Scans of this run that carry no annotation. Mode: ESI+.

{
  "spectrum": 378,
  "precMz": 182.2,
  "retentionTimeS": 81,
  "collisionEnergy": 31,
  "peak_mz": [136.1,165.1],
  "intensity": [16,100]
}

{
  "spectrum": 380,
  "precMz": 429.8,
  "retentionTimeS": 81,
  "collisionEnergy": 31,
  "peak_mz": [162.1,186.1,277.7,285.4,293.9,306.6,341.1,341.7,353.1,410.2,411.2,412.2,413.3,419.0],
  "intensity": [84,100,23,20,48,28,79,21,17,19,29,35,34,18]
}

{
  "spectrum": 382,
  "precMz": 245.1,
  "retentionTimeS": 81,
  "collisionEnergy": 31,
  "peak_mz": [113.1,115.2,141.2,157.2,158.1,175.1,200.0,203.2,227.1,228.2],
  "intensity": [100,8,5,14,34,6,12,6,7,22]
}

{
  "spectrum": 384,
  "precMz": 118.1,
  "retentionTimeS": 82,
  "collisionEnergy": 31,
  "peak_mz": [72.1,100.1],
  "intensity": [12,100]
}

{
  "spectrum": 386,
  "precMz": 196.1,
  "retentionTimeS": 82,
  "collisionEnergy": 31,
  "peak_mz": [164.0,178.0,179.1,196.1],
  "intensity": [5,100,7,29]
}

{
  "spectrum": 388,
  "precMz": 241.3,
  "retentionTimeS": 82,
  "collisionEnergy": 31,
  "peak_mz": [84.1,98.2,128.1,144.1,168.1,196.1,197.1,213.1,241.2],
  "intensity": [21,5,31,16,5,100,9,6,6]
}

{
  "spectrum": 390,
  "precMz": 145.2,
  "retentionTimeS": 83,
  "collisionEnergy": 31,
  "peak_mz": [85.1,86.2,103.1,127.1],
  "intensity": [100,6,5,39]
}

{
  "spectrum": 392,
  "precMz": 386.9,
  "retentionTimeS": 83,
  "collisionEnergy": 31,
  "peak_mz": [152.1,223.1,224.2,351.2,369.1,373.3],
  "intensity": [19,100,9,19,55,5]
}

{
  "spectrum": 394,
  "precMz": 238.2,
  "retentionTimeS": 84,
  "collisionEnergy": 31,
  "peak_mz": [178.1,192.1,194.1,220.1,221.1],
  "intensity": [5,9,25,100,10]
}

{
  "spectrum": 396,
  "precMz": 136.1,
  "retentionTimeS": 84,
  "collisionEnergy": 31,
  "peak_mz": [89.2,107.1,119.1],
  "intensity": [9,11,100]
}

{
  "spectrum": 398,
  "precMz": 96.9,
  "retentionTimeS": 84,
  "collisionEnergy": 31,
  "peak_mz": [55.1,66.9,68.2,69.2,70.1,79.2],
  "intensity": [32,6,21,100,12,89]
}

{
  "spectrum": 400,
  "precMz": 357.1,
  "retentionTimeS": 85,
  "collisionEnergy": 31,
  "peak_mz": [242.1,284.3,285.1,296.1,311.2,312.2,313.2,339.2],
  "intensity": [7,8,71,4,27,5,5,100]
}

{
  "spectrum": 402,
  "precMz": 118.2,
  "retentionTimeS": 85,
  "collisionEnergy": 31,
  "peak_mz": [72.2,100.1],
  "intensity": [100,7]
}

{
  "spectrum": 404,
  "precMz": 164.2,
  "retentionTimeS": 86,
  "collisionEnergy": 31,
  "peak_mz": [89.1,107.1,117.1,118.0,121.2,131.9,133.1,134.0,137.1,145.1,146.1,147.1,150.0,164.1],
  "intensity": [14,56,7,22,6,100,8,61,19,14,22,17,7,11]
}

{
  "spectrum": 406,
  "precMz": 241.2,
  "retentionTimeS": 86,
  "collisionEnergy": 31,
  "peak_mz": [84.1,128.1,144.1,196.1,197.1,213.2,222.1,241.2],
  "intensity": [21,28,16,100,11,7,4,5]
}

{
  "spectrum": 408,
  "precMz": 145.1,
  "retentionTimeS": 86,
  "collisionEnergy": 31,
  "peak_mz": [85.1,86.1,103.2,127.1],
  "intensity": [100,6,5,39]
}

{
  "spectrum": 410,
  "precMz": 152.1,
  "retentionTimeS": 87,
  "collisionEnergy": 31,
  "peak_mz": [89.2,93.1,107.1,108.1,109.1,110.1,123.1,124.1,125.1,133.1,134.3,135.1,136.0],
  "intensity": [5,7,56,11,30,6,58,16,6,19,14,100,23]
}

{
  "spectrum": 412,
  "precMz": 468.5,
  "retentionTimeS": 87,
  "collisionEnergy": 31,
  "peak_mz": [317.9,364.6,373.4,382.3,383.0,408.1,416.8,417.4,422.0,428.8,430.9,440.0,459.3,459.9],
  "intensity": [20,10,71,58,22,10,39,21,16,10,100,10,36,26]
}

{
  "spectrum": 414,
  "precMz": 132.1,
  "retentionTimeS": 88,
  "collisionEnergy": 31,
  "peak_mz": [86.2],
  "intensity": [100]
}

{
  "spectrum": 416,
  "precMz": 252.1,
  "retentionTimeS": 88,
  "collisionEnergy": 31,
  "peak_mz": [130.1,136.1,162.1,188.1,192.1,206.1,207.2,220.7,229.2,234.1,235.1,243.7],
  "intensity": [6,30,29,5,12,46,5,15,100,80,12,17]
}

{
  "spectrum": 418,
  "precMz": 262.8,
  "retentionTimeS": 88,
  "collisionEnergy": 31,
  "peak_mz": [131.0,132.1,173.0,177.2,185.2,187.0,203.0,205.1,217.1,230.9,234.2,244.1,245.1,248.7],
  "intensity": [6,100,25,5,6,17,32,5,9,56,8,12,31,11]
}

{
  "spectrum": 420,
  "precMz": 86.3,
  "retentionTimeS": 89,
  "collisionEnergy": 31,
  "peak_mz": [69.2],
  "intensity": [100]
}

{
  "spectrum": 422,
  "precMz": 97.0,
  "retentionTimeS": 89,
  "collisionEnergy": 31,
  "peak_mz": [54.8,69.3,76.3,79.1],
  "intensity": [100,97,29,24]
}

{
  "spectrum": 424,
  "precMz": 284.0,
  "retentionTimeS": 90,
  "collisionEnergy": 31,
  "peak_mz": [152.1],
  "intensity": [100]
}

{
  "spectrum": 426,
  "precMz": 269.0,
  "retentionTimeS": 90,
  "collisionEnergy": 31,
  "peak_mz": [137.2],
  "intensity": [100]
}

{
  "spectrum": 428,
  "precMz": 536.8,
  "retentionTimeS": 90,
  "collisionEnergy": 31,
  "peak_mz": [269.0],
  "intensity": [100]
}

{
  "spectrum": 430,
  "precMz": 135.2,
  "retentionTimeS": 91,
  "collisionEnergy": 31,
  "peak_mz": [89.3],
  "intensity": [100]
}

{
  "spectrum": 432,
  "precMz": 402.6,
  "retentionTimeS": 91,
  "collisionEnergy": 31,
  "peak_mz": [143.2,254.6,257.2,259.1,314.0,315.2,316.4,328.9,341.4,373.7,383.4,384.3,385.2,386.2],
  "intensity": [21,24,100,21,24,21,36,63,33,21,23,29,76,20]
}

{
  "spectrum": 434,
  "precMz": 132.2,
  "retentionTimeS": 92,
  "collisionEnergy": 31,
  "peak_mz": [86.1],
  "intensity": [100]
}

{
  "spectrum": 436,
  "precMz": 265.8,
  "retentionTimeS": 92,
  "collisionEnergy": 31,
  "peak_mz": [131.2,132.1,156.1,176.1,180.2,190.1,191.1,192.2,218.9,221.8,234.0,247.1,248.2,251.1],
  "intensity": [21,9,7,7,10,6,100,15,12,7,11,13,11,23]
}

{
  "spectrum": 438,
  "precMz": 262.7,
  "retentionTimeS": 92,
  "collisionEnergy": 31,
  "peak_mz": [120.2,131.1,132.2,173.2,185.2,187.1,204.3,216.0,217.2,219.2,230.9,235.3,244.1,245.2],
  "intensity": [24,52,30,34,23,52,49,39,44,33,100,22,29,73]
}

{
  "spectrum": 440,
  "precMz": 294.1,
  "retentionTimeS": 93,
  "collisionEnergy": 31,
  "peak_mz": [276.2],
  "intensity": [100]
}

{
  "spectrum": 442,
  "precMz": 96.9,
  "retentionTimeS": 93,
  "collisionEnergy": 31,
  "peak_mz": [55.1,68.9,79.2,82.3],
  "intensity": [33,100,40,11]
}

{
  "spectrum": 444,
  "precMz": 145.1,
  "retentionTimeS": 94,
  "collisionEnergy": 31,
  "peak_mz": [85.1,86.2,103.2,127.1],
  "intensity": [100,6,5,42]
}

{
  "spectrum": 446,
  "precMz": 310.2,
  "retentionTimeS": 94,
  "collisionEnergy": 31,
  "peak_mz": [98.1,116.1,126.1,195.0,213.1],
  "intensity": [4,10,16,32,100]
}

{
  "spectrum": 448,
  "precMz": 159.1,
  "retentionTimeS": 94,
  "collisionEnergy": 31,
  "peak_mz": [99.1,100.1,117.2,141.2],
  "intensity": [100,62,11,18]
}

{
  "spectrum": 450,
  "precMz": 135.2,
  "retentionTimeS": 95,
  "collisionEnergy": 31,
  "peak_mz": [89.2],
  "intensity": [100]
}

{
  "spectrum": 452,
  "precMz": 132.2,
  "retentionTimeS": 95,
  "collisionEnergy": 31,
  "peak_mz": [86.1],
  "intensity": [100]
}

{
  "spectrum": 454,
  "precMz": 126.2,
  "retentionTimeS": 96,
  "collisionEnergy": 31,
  "peak_mz": [109.2],
  "intensity": [100]
}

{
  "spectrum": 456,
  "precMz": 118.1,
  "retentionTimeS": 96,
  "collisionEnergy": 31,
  "peak_mz": [72.2],
  "intensity": [100]
}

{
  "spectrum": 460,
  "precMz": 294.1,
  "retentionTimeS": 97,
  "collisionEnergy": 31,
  "peak_mz": [276.1],
  "intensity": [100]
}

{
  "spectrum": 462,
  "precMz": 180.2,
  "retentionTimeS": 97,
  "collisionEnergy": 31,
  "peak_mz": [110.1,132.3,133.1,134.2,135.1,137.0,138.2,151.0,152.1,161.0,162.1,163.0,165.2,180.2],
  "intensity": [21,4,46,57,31,100,29,10,12,9,61,87,7,53]
}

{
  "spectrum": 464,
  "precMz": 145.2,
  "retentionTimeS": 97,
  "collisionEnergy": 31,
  "peak_mz": [85.1,86.1,103.2,127.1],
  "intensity": [100,7,5,42]
}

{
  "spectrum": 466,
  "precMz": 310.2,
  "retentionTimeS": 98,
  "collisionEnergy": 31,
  "peak_mz": [98.2,116.2,126.1,195.0,213.1,214.2],
  "intensity": [4,10,16,32,100,5]
}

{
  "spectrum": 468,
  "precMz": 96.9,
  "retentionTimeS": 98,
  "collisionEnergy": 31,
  "peak_mz": [55.2,56.2,68.2,69.2,79.1,97.2],
  "intensity": [48,8,11,100,73,4]
}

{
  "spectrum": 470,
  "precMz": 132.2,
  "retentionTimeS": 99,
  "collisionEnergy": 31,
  "peak_mz": [86.3],
  "intensity": [100]
}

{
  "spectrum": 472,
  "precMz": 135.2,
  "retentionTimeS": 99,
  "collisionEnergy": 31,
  "peak_mz": [89.2],
  "intensity": [100]
}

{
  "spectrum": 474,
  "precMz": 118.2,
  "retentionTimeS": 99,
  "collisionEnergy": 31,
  "peak_mz": [72.1],
  "intensity": [100]
}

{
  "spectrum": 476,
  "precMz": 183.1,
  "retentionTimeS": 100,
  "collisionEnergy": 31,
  "peak_mz": [126.2,135.1,155.1,156.1],
  "intensity": [5,4,100,7]
}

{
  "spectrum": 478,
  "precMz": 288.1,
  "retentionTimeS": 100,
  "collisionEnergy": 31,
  "peak_mz": [270.1],
  "intensity": [100]
}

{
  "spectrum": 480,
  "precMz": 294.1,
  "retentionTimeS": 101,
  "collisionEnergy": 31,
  "peak_mz": [164.1,188.1,210.2,251.1,275.1,276.2],
  "intensity": [4,5,11,7,23,100]
}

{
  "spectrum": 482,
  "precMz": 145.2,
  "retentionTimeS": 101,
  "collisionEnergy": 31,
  "peak_mz": [85.1,86.1,103.2,127.2],
  "intensity": [100,6,5,39]
}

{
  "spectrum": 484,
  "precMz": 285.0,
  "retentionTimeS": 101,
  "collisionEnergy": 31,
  "peak_mz": [153.2],
  "intensity": [100]
}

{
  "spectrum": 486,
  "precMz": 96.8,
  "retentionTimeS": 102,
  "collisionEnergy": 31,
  "peak_mz": [55.0,69.2,79.2,97.2],
  "intensity": [23,100,67,6]
}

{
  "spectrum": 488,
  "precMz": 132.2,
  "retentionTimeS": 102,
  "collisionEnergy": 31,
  "peak_mz": [86.2],
  "intensity": [100]
}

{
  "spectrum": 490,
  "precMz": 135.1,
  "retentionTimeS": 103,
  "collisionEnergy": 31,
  "peak_mz": [89.2],
  "intensity": [100]
}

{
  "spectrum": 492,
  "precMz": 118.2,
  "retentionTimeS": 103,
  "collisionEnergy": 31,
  "peak_mz": [72.1],
  "intensity": [100]
}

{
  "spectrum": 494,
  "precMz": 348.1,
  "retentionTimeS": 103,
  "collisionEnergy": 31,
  "peak_mz": [209.2,267.1,285.0,302.1,313.0,329.3,330.1,331.0,332.1],
  "intensity": [4,4,36,23,22,19,100,66,5]
}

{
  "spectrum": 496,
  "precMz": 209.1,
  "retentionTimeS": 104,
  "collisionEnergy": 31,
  "peak_mz": [192.1],
  "intensity": [100]
}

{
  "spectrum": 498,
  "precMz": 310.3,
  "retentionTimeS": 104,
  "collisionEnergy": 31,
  "peak_mz": [98.1,116.1,126.0,195.0,213.1,214.2,292.1],
  "intensity": [5,10,16,31,100,6,4]
}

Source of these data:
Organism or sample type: Rattus norvegicus
Mass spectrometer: Thermo Q Exactive Orbitrap
Sample: method: positive mode, reversed phase C18-PFP; material: brain tissue; chromatography: Reversed phase; ACE Excel 2 C18-PFP (100 x 2.1mm, 2um)
Project: Cocaine administration and withdrawal
